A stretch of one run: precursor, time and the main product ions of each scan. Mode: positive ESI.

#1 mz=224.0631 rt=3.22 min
[73.740,13] | [74.737,11] | [77.760,11] | [112.972,13] | [173.520,100] | [209.013,26] | [221.686,13]

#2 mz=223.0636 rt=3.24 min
[174.982,17] | [181.173,19] | [187.922,20] | [209.013,100] | [214.092,21] | [217.043,20]

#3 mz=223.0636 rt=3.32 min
[76.884,18] | [80.968,19] | [85.020,21] | [86.010,22] | [209.013,100] | [217.065,21]

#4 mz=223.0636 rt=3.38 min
[60.019,26] | [69.957,25] | [78.982,23] | [89.002,26] | [89.042,28] | [209.013,100]

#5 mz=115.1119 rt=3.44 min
[52.903,5] | [67.962,5] | [71.037,6] | [81.001,11] | [90.948,24] | [91.058,100] | [92.058,6] | [93.038,6] | [95.017,13] | [95.032,7] |
[96.996,16] | [103.863,6]

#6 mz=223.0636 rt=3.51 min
[61.917,28] | [70.013,30] | [209.013,100] | [213.998,30]

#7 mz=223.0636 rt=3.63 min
[81.080,18] | [88.895,15] | [101.877,18] | [209.013,100]

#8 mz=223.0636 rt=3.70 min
[177.890,26] | [181.223,26] | [199.170,22] | [209.014,100]

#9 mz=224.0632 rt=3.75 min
[60.040,70] | [71.884,68] | [80.033,81] | [90.076,71] | [92.047,76] | [132.993,80] | [176.141,75] | [209.013,100]

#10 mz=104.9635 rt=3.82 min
[81.001,16] | [89.877,2] | [90.949,11] | [91.058,100] | [93.037,7] | [95.017,16] | [95.050,12] | [96.996,21]

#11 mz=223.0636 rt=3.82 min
[51.814,13] | [54.262,14] | [60.405,13] | [70.071,13] | [76.818,13] | [80.797,13] | [132.828,17] | [140.417,14] | [151.336,14] | [170.300,17] |
[173.524,100] | [194.454,16] | [209.013,23]

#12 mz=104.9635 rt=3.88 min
[81.001,20] | [90.948,12] | [91.058,100] | [93.037,9] | [95.017,18] | [95.050,12] | [96.996,21]

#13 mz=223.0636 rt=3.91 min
[53.977,17] | [57.927,19] | [57.981,22] | [62.039,25] | [143.145,22] | [209.014,100]

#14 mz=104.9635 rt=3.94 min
[78.108,3] | [79.021,3] | [80.999,4] | [81.001,16] | [90.948,5] | [91.058,100] | [93.037,6] | [95.016,25] | [95.050,11] | [96.996,26]

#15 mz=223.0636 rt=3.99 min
[66.999,26] | [161.950,31] | [183.851,25] | [209.013,100]

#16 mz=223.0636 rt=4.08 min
[58.892,47] | [75.925,50] | [87.868,43] | [132.086,47] | [209.012,100]

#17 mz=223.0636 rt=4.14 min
[65.912,49] | [66.076,48] | [183.076,57] | [201.013,46] | [209.013,100]

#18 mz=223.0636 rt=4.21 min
[62.988,55] | [69.082,43] | [90.117,51] | [96.862,71] | [110.953,51] | [209.013,100]

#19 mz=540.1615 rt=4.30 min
[80.030,55] | [239.759,49] | [311.842,54] | [315.101,100] | [340.944,67] | [347.045,58] | [368.665,58]

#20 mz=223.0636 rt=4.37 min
[57.010,76] | [72.926,63] | [78.113,61] | [84.115,65] | [90.888,62] | [209.013,100]

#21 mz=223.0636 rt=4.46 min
[53.958,15] | [71.874,16] | [92.658,17] | [95.839,14] | [96.354,13] | [107.266,15] | [111.793,14] | [173.520,100] | [209.014,19] | [209.540,16] |
[210.779,16]

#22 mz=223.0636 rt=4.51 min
[59.950,73] | [68.932,88] | [73.908,76] | [88.956,100] | [174.999,86]

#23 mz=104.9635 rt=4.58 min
[52.950,3] | [73.885,2] | [77.006,4] | [79.022,3] | [81.001,16] | [90.948,5] | [91.058,100] | [93.037,10] | [95.016,23] | [96.995,22] |
[97.111,3] | [98.966,3]

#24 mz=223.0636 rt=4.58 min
[58.107,11] | [61.657,9] | [63.262,10] | [75.031,9] | [99.012,10] | [116.747,8] | [121.222,9] | [121.743,9] | [131.610,9] | [173.440,10] |
[173.524,100] | [174.439,8] | [177.405,9] | [186.287,9]

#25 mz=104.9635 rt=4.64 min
[71.059,3] | [81.001,17] | [90.926,3] | [90.948,5] | [91.058,100] | [93.037,14] | [95.016,17] | [95.050,10] | [96.993,4] | [96.995,20] |
[98.088,2]

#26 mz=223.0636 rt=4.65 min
[66.856,8] | [67.651,6] | [68.713,7] | [92.177,8] | [98.092,7] | [149.025,8] | [173.525,100] | [211.231,7]

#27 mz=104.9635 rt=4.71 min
[67.042,3] | [80.114,3] | [81.001,16] | [90.948,9] | [91.058,100] | [93.037,11] | [95.016,22] | [95.050,5] | [96.996,18]

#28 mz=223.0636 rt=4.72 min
[64.956,60] | [69.019,68] | [71.076,66] | [119.028,72] | [149.024,96] | [209.013,100]

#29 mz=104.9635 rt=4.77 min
[63.047,3] | [79.022,3] | [81.001,15] | [91.058,100] | [93.037,11] | [95.017,21] | [96.996,24]

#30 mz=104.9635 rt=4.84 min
[77.964,4] | [81.001,15] | [91.058,100] | [93.037,6] | [95.014,4] | [95.016,21] | [95.050,4] | [96.996,17]

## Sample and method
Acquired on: Thermo Fusion
Run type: standard
Material: metabolite standards
Study: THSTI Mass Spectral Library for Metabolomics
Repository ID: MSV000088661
